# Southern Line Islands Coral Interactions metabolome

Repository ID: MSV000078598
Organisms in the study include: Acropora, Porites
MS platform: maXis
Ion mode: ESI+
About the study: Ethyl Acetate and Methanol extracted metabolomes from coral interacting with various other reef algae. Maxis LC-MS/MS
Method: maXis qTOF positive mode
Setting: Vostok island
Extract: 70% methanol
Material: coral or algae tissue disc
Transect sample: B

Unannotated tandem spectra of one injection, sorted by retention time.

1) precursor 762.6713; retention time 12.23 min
(108.0491, 145),
(137.0834, 145),
(153.0165, 171),
(158.9802, 162),
(191.1278, 135),
(216.9451, 148),
(226.9772, 277),
(228.9841, 168),
(258.1687, 152),
(339.1877, 165),
(339.2647, 145),
(352.9444, 211),
(354.9276, 228),
(355.2464, 142),
(362.9682, 155),
(377.3001, 139),
(398.2325, 145),
(420.9262, 142),
(421.3014, 135),
(421.3708, 158),
(424.4839, 148),
(449.0683, 148),
(455.3358, 139),
(460.3839, 135),
(508.6645, 178),
(511.5866, 139),
(522.6511, 692),
(523.6576, 260),
(529.4738, 139),
(538.4334, 175),
(626.5558, 142),
(657.4236, 142),
(693.5132, 139),
(758.6932, 171),
(760.1328, 162),
(762.6685, 999)

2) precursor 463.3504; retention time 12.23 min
(107.0212, 115),
(123.0572, 115),
(129.1001, 92),
(138.0826, 113),
(139.0925, 97),
(165.1055, 189),
(182.0984, 94),
(193.0976, 104),
(221.1015, 108),
(235.1556, 224),
(243.8656, 101),
(271.1690, 97),
(281.0813, 113),
(287.1775, 120),
(293.1652, 101),
(303.2185, 106),
(308.2964, 111),
(315.1562, 99),
(319.1781, 99),
(319.9731, 97),
(321.2668, 99),
(345.2152, 106),
(346.2144, 99),
(361.2667, 125),
(373.2784, 101),
(373.3476, 108),
(385.8148, 97),
(403.2050, 181),
(405.2644, 177),
(460.3839, 101),
(460.4437, 207),
(461.3431, 450),
(461.3599, 205),
(461.4044, 323),
(461.7430, 97),
(463.3555, 999)

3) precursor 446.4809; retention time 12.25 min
(123.0539, 636),
(141.0998, 558),
(158.9802, 856),
(163.0923, 558),
(165.1143, 610),
(172.0530, 649),
(177.0811, 636),
(193.0672, 623),
(195.0859, 532),
(217.1035, 532),
(229.1257, 584),
(233.1443, 571),
(245.1791, 480),
(261.1738, 480),
(263.1871, 610),
(273.2018, 610),
(275.1919, 532),
(294.1885, 571),
(305.1973, 506),
(311.1794, 493),
(331.2977, 493),
(333.2362, 545),
(335.2184, 778),
(335.2621, 480),
(335.3204, 519),
(347.2606, 623),
(357.2036, 493),
(357.2939, 558),
(361.2365, 519),
(371.2084, 519),
(387.1648, 519),
(389.2944, 545),
(403.3569, 519),
(443.4051, 792),
(444.3650, 999),
(446.4830, 700)

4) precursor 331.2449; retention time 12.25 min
(113.0696, 128),
(122.1074, 132),
(127.0861, 121),
(130.0018, 174),
(132.9987, 121),
(142.0922, 18),
(163.9781, 117),
(189.9025, 171),
(199.0564, 149),
(240.2856, 156),
(243.2319, 92),
(252.7889, 85),
(255.1839, 160),
(258.2103, 153),
(263.1109, 139),
(269.3007, 117),
(273.1952, 57),
(275.1496, 82),
(275.1892, 135),
(276.1906, 110),
(277.8902, 114),
(287.1370, 121),
(303.1873, 110),
(314.2029, 121),
(331.2460, 999)

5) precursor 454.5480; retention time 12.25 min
(121.0724, 178),
(123.0547, 194),
(135.0657, 186),
(135.0934, 170),
(137.1440, 170),
(153.1421, 155),
(179.1532, 155),
(192.0149, 190),
(193.1031, 178),
(213.1448, 209),
(226.2807, 306),
(227.1475, 166),
(227.2814, 287),
(230.2747, 174),
(247.1497, 178),
(252.8977, 178),
(254.3144, 476),
(258.3051, 283),
(266.1611, 166),
(286.3281, 163),
(293.1822, 190),
(298.2789, 201),
(305.3260, 166),
(309.1953, 163),
(319.2720, 178),
(337.3390, 163),
(356.2262, 205),
(389.3533, 194),
(398.2745, 209),
(399.3295, 217),
(436.2332, 186),
(439.3066, 228),
(452.2831, 170),
(452.3107, 225),
(452.5325, 918),
(454.5444, 999)

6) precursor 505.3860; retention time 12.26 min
(139.1207, 122),
(147.0991, 120),
(164.1259, 134),
(169.0662, 131),
(177.0732, 159),
(182.1145, 122),
(193.0966, 142),
(219.1848, 125),
(221.1459, 150),
(232.0909, 131),
(239.1115, 128),
(248.1928, 122),
(265.2072, 122),
(268.3250, 122),
(291.2156, 122),
(303.1492, 181),
(305.1243, 131),
(315.2128, 139),
(333.3005, 147),
(335.1892, 120),
(347.3338, 120),
(351.2697, 136),
(371.2023, 209),
(399.2818, 173),
(403.2758, 139),
(420.3418, 178),
(441.4160, 134),
(443.3897, 181),
(447.3195, 122),
(469.3455, 122),
(502.4495, 173),
(503.3451, 276),
(503.3742, 170),
(503.4542, 337),
(503.4666, 192),
(505.3918, 999)

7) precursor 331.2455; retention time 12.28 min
(108.0988, 153),
(123.1345, 37),
(133.1203, 145),
(144.0635, 173),
(188.1756, 198),
(214.1543, 136),
(216.2011, 206),
(217.8902, 111),
(219.1230, 182),
(246.2118, 116),
(271.1756, 120),
(273.1689, 161),
(293.2470, 215),
(302.2072, 165),
(317.1842, 149),
(329.2189, 235),
(329.2467, 136),
(331.2464, 999)

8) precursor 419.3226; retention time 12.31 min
(123.0528, 142),
(125.0324, 134),
(127.0434, 138),
(153.1065, 153),
(158.9802, 134),
(192.0866, 145),
(193.1059, 157),
(205.1053, 153),
(228.8576, 138),
(235.1484, 160),
(250.9315, 138),
(264.1763, 142),
(279.1824, 160),
(279.2156, 142),
(283.1474, 149),
(289.2184, 179),
(289.2430, 160),
(297.1387, 164),
(307.1936, 157),
(357.2737, 164),
(357.3730, 209),
(359.2188, 164),
(359.2848, 164),
(360.3064, 183),
(362.2510, 142),
(363.2253, 235),
(364.2883, 149),
(377.3079, 157),
(378.2557, 145),
(403.3353, 164),
(416.2587, 138),
(417.2403, 138),
(417.2839, 164),
(417.3378, 224),
(417.3611, 157),
(419.3220, 999)

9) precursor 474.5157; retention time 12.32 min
(116.0605, 428),
(135.0149, 489),
(158.9835, 652),
(172.1350, 754),
(197.1094, 438),
(207.1261, 489),
(251.1555, 530),
(271.0806, 713),
(296.9020, 479),
(307.2245, 448),
(310.2497, 438),
(319.2578, 560),
(321.2526, 489),
(326.2378, 428),
(331.1129, 571),
(333.1734, 438),
(346.2071, 448),
(359.3549, 510),
(361.2781, 438),
(365.2577, 988),
(371.2583, 489),
(388.2622, 489),
(391.2762, 479),
(404.2852, 469),
(415.3100, 652),
(429.4213, 428),
(441.8050, 459),
(471.4609, 469),
(472.4544, 448),
(474.5177, 999)

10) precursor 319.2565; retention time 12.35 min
(146.1038, 588),
(150.1176, 705),
(205.1228, 705),
(207.1146, 999),
(230.0697, 196),
(231.1639, 685),
(235.1545, 646),
(249.1344, 744),
(257.8874, 392),
(261.1677, 940),
(263.1368, 431),
(264.2034, 646),
(275.1968, 920),
(303.1977, 999),
(305.9802, 529),
(317.2374, 881)

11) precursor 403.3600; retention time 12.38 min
(121.1108, 431),
(131.9608, 465),
(135.0125, 431),
(153.1103, 409),
(155.0843, 465),
(163.0923, 647),
(183.0667, 443),
(185.1327, 454),
(191.1265, 420),
(221.1381, 783),
(223.1603, 409),
(240.8938, 477),
(247.2310, 409),
(273.1886, 454),
(275.1859, 681),
(288.1768, 443),
(290.1568, 477),
(292.1607, 500),
(293.1345, 454),
(313.2367, 556),
(317.2906, 522),
(331.2409, 443),
(333.3187, 500),
(335.2548, 477),
(340.2260, 409),
(346.2552, 579),
(359.2229, 431),
(373.3591, 420),
(387.2901, 999),
(389.2315, 568),
(395.2194, 443),
(401.1852, 579),
(401.2928, 431),
(401.3313, 545),
(401.3483, 794),
(403.3585, 817)

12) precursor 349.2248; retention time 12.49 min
(111.1016, 456),
(123.1327, 413),
(124.1353, 467),
(173.0717, 489),
(173.1188, 456),
(181.1399, 261),
(193.1052, 315),
(208.1008, 456),
(209.1415, 423),
(223.1304, 304),
(235.1638, 543),
(249.1442, 326),
(253.1345, 478),
(261.2129, 413),
(262.2148, 478),
(263.1568, 413),
(276.2081, 348),
(289.2129, 358),
(289.2433, 348),
(291.1931, 250),
(294.1820, 434),
(303.2062, 456),
(332.2244, 456),
(347.2659, 999),
(347.3052, 380)

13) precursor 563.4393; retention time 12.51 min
(109.1110, 87),
(125.1172, 99),
(158.9846, 416),
(163.0984, 85),
(164.8495, 117),
(223.1538, 85),
(226.9835, 999),
(247.1934, 113),
(277.1943, 91),
(282.3439, 89),
(284.3362, 87),
(293.1694, 89),
(323.2227, 87),
(347.2987, 145),
(349.1894, 89),
(363.2583, 91),
(371.2722, 103),
(391.3815, 87),
(393.3574, 85),
(429.4209, 91),
(463.4569, 91),
(473.5457, 123),
(497.3695, 141),
(507.4722, 89),
(508.8946, 93),
(518.5446, 85),
(520.6272, 87),
(523.0280, 91),
(548.1270, 105),
(560.4576, 168),
(561.4102, 164),
(561.4664, 293),
(561.5261, 129),
(561.5847, 97),
(561.6161, 97),
(561.6728, 143)

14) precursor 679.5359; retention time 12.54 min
(107.1012, 347),
(123.1278, 390),
(130.1721, 364),
(133.1044, 347),
(137.0789, 407),
(155.1270, 407),
(165.0767, 550),
(173.1522, 466),
(191.2144, 432),
(226.9835, 999),
(233.1496, 415),
(255.1612, 407),
(256.1606, 381),
(263.1559, 415),
(264.3066, 347),
(281.1781, 441),
(300.2144, 373),
(310.9554, 356),
(313.3115, 449),
(321.2105, 390),
(331.1537, 390),
(335.3141, 356),
(393.3087, 356),
(417.8264, 373),
(435.3222, 457),
(440.4997, 474),
(447.9685, 457),
(551.4166, 508),
(607.4774, 678),
(644.4919, 415),
(663.5532, 855),
(676.5458, 364),
(677.2329, 356),
(677.5123, 423),
(677.5513, 804),
(677.6163, 745)

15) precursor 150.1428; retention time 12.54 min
(91.0675, 400),
(118.0691, 566),
(119.0766, 306),
(120.0959, 606),
(122.0194, 133),
(122.0809, 200),
(124.0993, 373),
(132.0984, 306),
(133.0932, 293),
(134.1092, 260),
(134.1171, 220),
(134.1220, 293),
(135.1210, 999),
(136.1158, 246),
(145.1050, 286),
(148.1298, 226)

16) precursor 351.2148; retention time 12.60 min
(90.9817, 154),
(107.0965, 284),
(132.1155, 300),
(149.0772, 276),
(149.1477, 219),
(175.0889, 211),
(181.1114, 235),
(186.1490, 252),
(193.1052, 252),
(195.1213, 374),
(204.1598, 292),
(209.1442, 357),
(217.0647, 349),
(220.1076, 171),
(223.1241, 390),
(228.2222, 146),
(232.0540, 252),
(237.1024, 357),
(241.1375, 309),
(241.9016, 171),
(251.1203, 252),
(277.2167, 211),
(293.1642, 374),
(322.1486, 49),
(335.2111, 349),
(349.2231, 999)

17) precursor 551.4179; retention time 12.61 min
(90.9114, 277),
(149.1526, 271),
(177.0645, 243),
(193.1052, 384),
(221.1009, 243),
(223.1360, 271),
(235.1174, 243),
(235.2395, 243),
(254.3138, 790),
(255.2630, 260),
(262.0011, 254),
(267.1977, 277),
(278.9227, 237),
(282.3526, 835),
(283.0634, 260),
(294.2873, 243),
(296.3690, 248),
(321.1776, 288),
(321.2204, 254),
(345.2448, 293),
(347.2894, 243),
(353.2273, 288),
(372.8710, 288),
(414.9201, 243),
(475.4582, 271),
(481.3442, 356),
(483.3651, 248),
(509.5188, 265),
(548.5831, 260),
(549.4099, 773),
(551.4232, 999)

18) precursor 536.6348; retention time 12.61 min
(104.1285, 417),
(109.1099, 382),
(121.0749, 512),
(189.1948, 408),
(193.1108, 400),
(196.0706, 417),
(215.1548, 382),
(223.1211, 391),
(226.9760, 521),
(237.1422, 400),
(251.1470, 417),
(256.2942, 903),
(257.1619, 451),
(267.0350, 391),
(268.3116, 400),
(282.3501, 599),
(283.3314, 382),
(284.3329, 999),
(325.0847, 408),
(335.2438, 408),
(370.3463, 391),
(375.2578, 391),
(381.2621, 391),
(419.3757, 451),
(447.3472, 486),
(447.4086, 408),
(469.3927, 695),
(495.3206, 617),
(520.6087, 417),
(533.5270, 408),
(534.3659, 408),
(534.4133, 426),
(534.4518, 530),
(534.5117, 426),
(534.6229, 695),
(534.6660, 825)

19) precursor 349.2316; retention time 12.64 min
(78.9171, 293),
(85.0730, 200),
(102.1026, 243),
(105.0072, 193),
(106.9641, 293),
(107.1041, 285),
(109.1158, 250),
(150.1066, 214),
(163.1013, 164),
(165.0723, 128),
(179.0856, 300),
(182.1109, 285),
(193.1051, 207),
(201.1561, 314),
(205.1022, 264),
(207.1283, 207),
(209.1010, 250),
(235.0778, 342),
(235.1541, 228),
(236.1717, 221),
(263.1432, 228),
(275.1992, 300),
(278.2056, 314),
(279.1877, 328),
(289.1882, 307),
(289.2119, 271),
(291.1888, 314),
(293.1723, 235),
(303.1947, 264),
(329.2041, 228),
(330.2668, 278),
(331.2079, 200),
(347.2340, 221),
(347.2629, 214),
(347.3099, 442),
(349.2304, 999)

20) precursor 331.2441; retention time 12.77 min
(52.9749, 116),
(74.9846, 15),
(107.0969, 113),
(116.0861, 138),
(120.0918, 147),
(137.1134, 123),
(154.1436, 49),
(157.0884, 49),
(167.0946, 107),
(169.1179, 43),
(175.1028, 123),
(183.0909, 135),
(184.1320, 132),
(204.1521, 107),
(235.1092, 101),
(235.1611, 132),
(257.1470, 110),
(263.1375, 86),
(265.0718, 107),
(274.2031, 150),
(275.1966, 116),
(312.2560, 116),
(329.0710, 141),
(329.1938, 129),
(329.2332, 138),
(331.2449, 999)

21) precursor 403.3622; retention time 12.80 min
(123.0550, 320),
(123.0992, 283),
(135.0196, 641),
(137.0695, 298),
(138.1062, 320),
(139.0857, 306),
(147.1356, 283),
(172.8508, 343),
(193.1058, 358),
(199.0263, 410),
(205.1425, 306),
(217.1116, 343),
(233.1364, 336),
(237.1440, 283),
(249.2144, 320),
(257.1830, 291),
(265.2056, 320),
(270.1131, 373),
(275.1942, 291),
(277.1724, 358),
(291.3229, 328),
(305.1334, 291),
(317.2042, 306),
(317.2467, 350),
(332.2500, 283),
(335.1947, 320),
(338.2195, 380),
(343.2258, 313),
(347.2469, 313),
(349.2124, 343),
(376.2715, 328),
(385.2825, 447),
(401.2628, 522),
(401.3500, 589),
(401.3919, 418),
(403.3653, 999)

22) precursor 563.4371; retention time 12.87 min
(107.0549, 93),
(113.0747, 104),
(122.0775, 76),
(137.0799, 76),
(158.9856, 199),
(169.0680, 76),
(197.1089, 93),
(219.1787, 98),
(226.0896, 76),
(226.9809, 999),
(254.3218, 74),
(263.1630, 76),
(263.2824, 76),
(264.1681, 72),
(265.1817, 86),
(269.0432, 79),
(277.1745, 76),
(277.2209, 86),
(283.3501, 120),
(284.3297, 76),
(308.2520, 88),
(359.1567, 79),
(360.3611, 76),
(375.8189, 72),
(407.2143, 77),
(413.4315, 77),
(436.3775, 74),
(459.3927, 72),
(471.3467, 79),
(475.4263, 74),
(502.4968, 84),
(503.4343, 77),
(541.8428, 95),
(547.5289, 74),
(560.6201, 88),
(561.4255, 234)

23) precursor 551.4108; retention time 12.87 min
(121.1293, 420),
(123.0582, 549),
(139.1266, 440),
(158.9801, 420),
(166.1253, 519),
(218.9489, 430),
(226.9839, 619),
(247.1122, 509),
(254.3151, 839),
(277.1446, 440),
(279.2210, 480),
(282.3526, 959),
(296.3372, 729),
(307.1906, 509),
(319.2341, 450),
(321.3429, 430),
(331.3534, 420),
(351.3086, 480),
(359.1454, 470),
(359.2058, 529),
(363.4244, 430),
(405.2845, 420),
(439.2763, 559),
(451.3141, 420),
(466.5450, 519),
(492.5999, 999),
(493.4092, 470),
(493.6024, 519),
(497.4719, 440),
(538.8770, 430),
(547.1517, 430),
(548.3536, 480),
(548.6467, 739),
(549.4763, 689)

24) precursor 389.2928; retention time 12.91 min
(103.9670, 74),
(123.0545, 83),
(151.0849, 80),
(161.1055, 72),
(165.0989, 94),
(169.0636, 80),
(185.0135, 89),
(188.0555, 83),
(189.0093, 112),
(191.0865, 90),
(206.1675, 78),
(206.9542, 81),
(207.1175, 83),
(215.1108, 101),
(215.8705, 72),
(219.1259, 78),
(229.1317, 72),
(253.1717, 80),
(272.1040, 90),
(275.1727, 96),
(277.1626, 83),
(283.1809, 70),
(285.1303, 112),
(293.1720, 70),
(317.2126, 74),
(327.2164, 85),
(330.2660, 72),
(331.2289, 103),
(333.3260, 96),
(338.3744, 85),
(341.2180, 87),
(342.2253, 80),
(345.2855, 80),
(372.2600, 72),
(387.2782, 143),
(389.2909, 999)

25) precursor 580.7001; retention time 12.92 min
(90.9845, 178),
(139.1536, 178),
(158.9836, 250),
(160.0940, 174),
(162.1404, 174),
(177.0285, 178),
(177.9430, 202),
(179.1212, 206),
(181.1060, 182),
(195.1249, 182),
(216.9480, 190),
(226.9760, 718),
(241.0329, 174),
(241.1318, 174),
(242.9531, 535),
(254.3113, 642),
(255.3134, 194),
(278.2486, 170),
(282.3449, 999),
(283.3466, 182),
(284.3313, 182),
(294.9777, 170),
(317.0318, 222),
(337.2440, 178),
(373.9209, 206),
(375.1381, 198),
(425.3886, 174),
(447.2943, 206),
(448.0397, 178),
(451.5223, 174),
(478.3436, 182),
(492.6000, 710),
(511.4233, 174),
(533.3649, 178),
(562.6580, 214),
(563.3039, 186)

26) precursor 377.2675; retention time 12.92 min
(95.1000, 237),
(107.0562, 302),
(142.9524, 289),
(151.1265, 250),
(154.0721, 237),
(158.9702, 230),
(163.0847, 296),
(165.0452, 440),
(179.0866, 283),
(185.1381, 329),
(187.1694, 243),
(191.0865, 270),
(193.1003, 256),
(195.1109, 243),
(207.1290, 296),
(214.0611, 263),
(234.1301, 302),
(237.1386, 296),
(249.1909, 250),
(255.2221, 329),
(265.2040, 243),
(271.1658, 276),
(273.1952, 283),
(275.1628, 355),
(287.1808, 243),
(289.1947, 447),
(303.1422, 256),
(309.1533, 237),
(317.2374, 342),
(319.2109, 473),
(322.2487, 243),
(339.2244, 283),
(358.0807, 250),
(375.1980, 243),
(375.2786, 999),
(375.3618, 302)

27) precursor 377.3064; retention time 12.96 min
(109.1090, 396),
(125.0279, 358),
(137.0344, 396),
(149.1072, 358),
(158.9828, 481),
(166.8221, 481),
(173.0387, 386),
(175.0554, 339),
(185.1300, 330),
(197.1374, 358),
(207.1175, 339),
(209.1075, 311),
(223.1157, 311),
(226.9705, 443),
(235.1515, 386),
(237.1335, 311),
(263.1432, 330),
(263.1949, 443),
(264.2009, 386),
(274.2885, 311),
(291.1953, 434),
(295.1559, 358),
(307.1861, 349),
(309.1533, 509),
(318.1811, 443),
(319.2171, 707),
(321.1669, 311),
(321.2383, 339),
(322.1987, 330),
(335.2439, 462),
(374.2673, 415),
(375.2229, 386),
(375.2832, 999),
(375.3656, 311),
(377.3026, 490),
(377.3091, 358)

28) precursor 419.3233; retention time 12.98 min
(158.9850, 318),
(182.1360, 125),
(216.9422, 132),
(221.1370, 150),
(221.1773, 143),
(226.9754, 221),
(235.1579, 182),
(247.1684, 132),
(249.1972, 171),
(250.1691, 128),
(262.9302, 150),
(263.2240, 171),
(270.1833, 125),
(281.1647, 132),
(289.2590, 128),
(304.2626, 161),
(305.1660, 175),
(305.2112, 132),
(331.2563, 150),
(333.2824, 157),
(335.2074, 164),
(341.3283, 153),
(348.3064, 136),
(349.2357, 175),
(353.2208, 161),
(357.2789, 139),
(361.2726, 128),
(363.2367, 178),
(367.2346, 146),
(371.2811, 168),
(373.3168, 128),
(401.3407, 228),
(417.2420, 139),
(417.3035, 293),
(417.3777, 210),
(419.3206, 999)

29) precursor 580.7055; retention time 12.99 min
(130.1720, 240),
(135.0425, 251),
(158.9777, 329),
(203.0896, 240),
(212.2565, 279),
(226.9753, 447),
(227.0665, 262),
(238.0969, 262),
(243.9759, 246),
(254.3114, 999),
(255.3163, 447),
(282.3489, 837),
(283.3477, 368),
(296.3690, 251),
(311.1709, 240),
(325.3612, 257),
(336.2541, 335),
(366.4413, 262),
(418.6907, 296),
(425.1505, 240),
(445.3725, 324),
(449.2159, 246),
(466.5587, 240),
(469.4092, 251),
(475.4140, 240),
(496.5760, 234),
(506.6553, 340),
(510.6073, 307),
(515.3419, 229),
(521.3345, 251),
(539.3252, 234),
(548.3627, 234),
(562.6537, 318),
(577.7568, 273),
(578.9008, 257),
(580.7092, 452)

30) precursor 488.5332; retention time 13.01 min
(99.0501, 423),
(124.0617, 361),
(137.0717, 323),
(140.9650, 338),
(151.1461, 346),
(158.9773, 507),
(193.1031, 315),
(211.1213, 338),
(215.0466, 338),
(225.1689, 330),
(226.9752, 776),
(251.1586, 323),
(252.1659, 323),
(269.1635, 423),
(277.2050, 315),
(289.0999, 315),
(327.2200, 392),
(332.2222, 346),
(345.2078, 354),
(353.1037, 323),
(364.1895, 369),
(371.2574, 377),
(377.3233, 315),
(379.2590, 323),
(380.2869, 400),
(385.2012, 400),
(423.2360, 315),
(427.3243, 361),
(430.4116, 354),
(432.4127, 315),
(455.3241, 354),
(471.5117, 338),
(478.3393, 323),
(485.3387, 369),
(485.4411, 346),
(488.5378, 999)

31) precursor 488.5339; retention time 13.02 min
(90.8706, 485),
(108.0905, 417),
(125.0346, 417),
(133.0033, 475),
(135.0217, 436),
(137.1137, 630),
(163.1660, 427),
(217.0301, 417),
(217.0712, 446),
(226.9728, 863),
(245.1292, 407),
(247.1903, 427),
(261.1246, 543),
(261.1426, 417),
(277.2074, 456),
(287.1572, 456),
(293.1652, 407),
(321.2026, 611),
(335.2199, 815),
(344.2986, 407),
(350.2557, 398),
(361.3348, 398),
(385.2715, 427),
(404.3009, 446),
(415.8527, 407),
(419.3548, 999),
(434.3603, 427),
(447.2690, 407),
(471.3841, 630),
(473.3850, 717),
(485.3990, 553),
(485.4584, 543),
(486.2982, 824),
(486.4055, 698)

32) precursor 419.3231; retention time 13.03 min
(126.0762, 180),
(153.1051, 172),
(158.1181, 142),
(158.9777, 281),
(165.1552, 191),
(171.0805, 183),
(193.1079, 157),
(203.0925, 183),
(213.0373, 142),
(216.9334, 161),
(249.2098, 183),
(280.1810, 165),
(291.1642, 146),
(291.2564, 172),
(293.1720, 232),
(307.1826, 150),
(317.2126, 195),
(317.2374, 157),
(333.2751, 146),
(335.1783, 183),
(347.2300, 153),
(357.2827, 161),
(361.2331, 333),
(361.2568, 153),
(361.2932, 168),
(363.1916, 183),
(363.2405, 146),
(371.9874, 217),
(373.3476, 142),
(374.2712, 161),
(399.2540, 161),
(399.3534, 221),
(417.3010, 363),
(417.3367, 270),
(417.4576, 153),
(419.3193, 999)

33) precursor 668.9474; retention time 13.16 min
(157.1224, 89),
(158.9848, 167),
(186.1386, 91),
(226.9832, 999),
(227.0939, 81),
(230.9647, 101),
(242.9624, 83),
(257.1504, 95),
(258.9441, 105),
(294.9745, 276),
(301.1889, 97),
(361.3185, 97),
(362.9789, 429),
(376.2559, 81),
(397.1798, 95),
(414.3031, 89),
(430.9712, 451),
(434.9435, 81),
(437.2771, 93),
(461.4053, 99),
(463.3185, 87),
(498.9727, 336),
(499.0192, 93),
(499.9845, 81),
(512.9976, 85),
(527.0320, 101),
(531.5839, 109),
(541.5707, 103),
(566.9736, 322),
(634.9470, 117),
(634.9832, 127),
(635.9645, 83),
(638.4978, 125),
(640.0775, 83),
(641.9376, 85),
(665.4433, 91)

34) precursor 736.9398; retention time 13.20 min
(158.9842, 248),
(226.9762, 999),
(227.9973, 282),
(230.9854, 248),
(233.0987, 228),
(242.9562, 235),
(253.0928, 241),
(258.9305, 309),
(273.1393, 275),
(277.1739, 241),
(362.9685, 409),
(377.2073, 221),
(383.2348, 335),
(394.9346, 255),
(410.2097, 268),
(421.3300, 268),
(430.9630, 483),
(431.9684, 510),
(436.2373, 221),
(440.3127, 342),
(441.2529, 309),
(441.3324, 255),
(446.3392, 288),
(446.9337, 295),
(460.8880, 255),
(462.9332, 255),
(463.2283, 261),
(494.5599, 235),
(522.6532, 282),
(534.9565, 295),
(634.9467, 442),
(672.3020, 382),
(681.8837, 255),
(694.9188, 248),
(702.9426, 248),
(711.6674, 449)

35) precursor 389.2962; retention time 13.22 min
(108.0988, 245),
(123.0594, 435),
(123.0925, 196),
(140.0590, 276),
(160.9009, 270),
(160.9363, 319),
(161.1105, 215),
(163.9959, 270),
(164.9379, 221),
(174.0088, 202),
(179.1292, 172),
(181.1006, 319),
(190.9325, 184),
(196.9725, 221),
(198.9581, 208),
(215.1604, 411),
(215.1809, 288),
(216.9862, 165),
(229.1227, 270),
(239.1146, 221),
(250.9820, 196),
(261.8919, 165),
(276.9486, 239),
(287.1662, 288),
(288.1835, 215),
(289.8857, 172),
(306.1195, 276),
(317.1169, 264),
(317.8546, 282),
(331.2180, 196),
(345.1856, 172),
(346.3071, 294),
(386.7458, 190),
(387.2813, 245),
(387.4552, 233),
(389.2951, 999)

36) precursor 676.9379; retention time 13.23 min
(90.9864, 749),
(117.1009, 699),
(157.1385, 599),
(159.9857, 582),
(226.9700, 582),
(250.8212, 782),
(253.1087, 566),
(271.9891, 666),
(292.1539, 582),
(293.2299, 649),
(306.6912, 882),
(340.9717, 733),
(360.9528, 549),
(362.9788, 599),
(380.2404, 716),
(381.2307, 666),
(392.2690, 733),
(423.8013, 683),
(424.9576, 666),
(442.3407, 616),
(452.8810, 999),
(464.9178, 549),
(471.9440, 566),
(476.2303, 582),
(504.3685, 582),
(524.8718, 616),
(541.4629, 549),
(572.8680, 582),
(580.8708, 649),
(583.2142, 782),
(638.3743, 582),
(644.6912, 816),
(650.8768, 832),
(673.4689, 666),
(674.4551, 582),
(674.4896, 915)

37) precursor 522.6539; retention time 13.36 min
(143.1024, 210),
(151.1632, 143),
(179.1265, 239),
(203.0953, 180),
(214.9386, 143),
(237.1396, 147),
(263.1884, 139),
(265.2137, 180),
(266.1676, 189),
(271.2444, 164),
(279.1891, 151),
(282.9331, 134),
(295.1384, 197),
(299.1453, 126),
(304.0405, 164),
(309.2408, 139),
(348.1653, 172),
(348.4105, 193),
(349.2023, 134),
(355.9183, 164),
(360.2989, 160),
(377.3233, 151),
(389.2433, 185),
(392.2848, 201),
(405.2580, 143),
(413.2954, 130),
(426.8472, 168),
(439.8993, 143),
(442.2235, 134),
(446.8398, 180),
(463.8626, 143),
(491.8149, 134),
(498.2230, 155),
(504.9274, 193),
(519.4592, 139),
(522.6553, 999)

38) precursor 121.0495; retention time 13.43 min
(47.3843, 171),
(95.0734, 999)

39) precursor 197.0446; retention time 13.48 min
(97.0829, 323),
(100.9649, 284),
(116.9954, 346),
(120.9510, 146),
(120.9680, 999),
(122.9617, 346),
(133.1158, 269),
(134.0359, 215),
(134.9570, 353),
(136.9366, 392),
(138.9678, 461),
(147.0267, 246),
(152.9722, 292),
(154.9529, 315),
(156.9911, 377),
(157.1160, 138),
(157.1584, 54),
(158.9978, 453),
(159.9303, 277),
(166.9404, 330),
(166.9584, 269),
(175.0086, 353),
(175.8015, 77),
(175.9889, 277),
(189.0641, 353),
(194.0253, 100)

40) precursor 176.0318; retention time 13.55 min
(92.9122, 305),
(113.8499, 347),
(114.9740, 442),
(117.9533, 273),
(122.9623, 400),
(128.9667, 999),
(133.9875, 410),
(134.9616, 620),
(138.9611, 158),
(140.9461, 379),
(145.1046, 484),
(156.9813, 505),
(159.1058, 379)
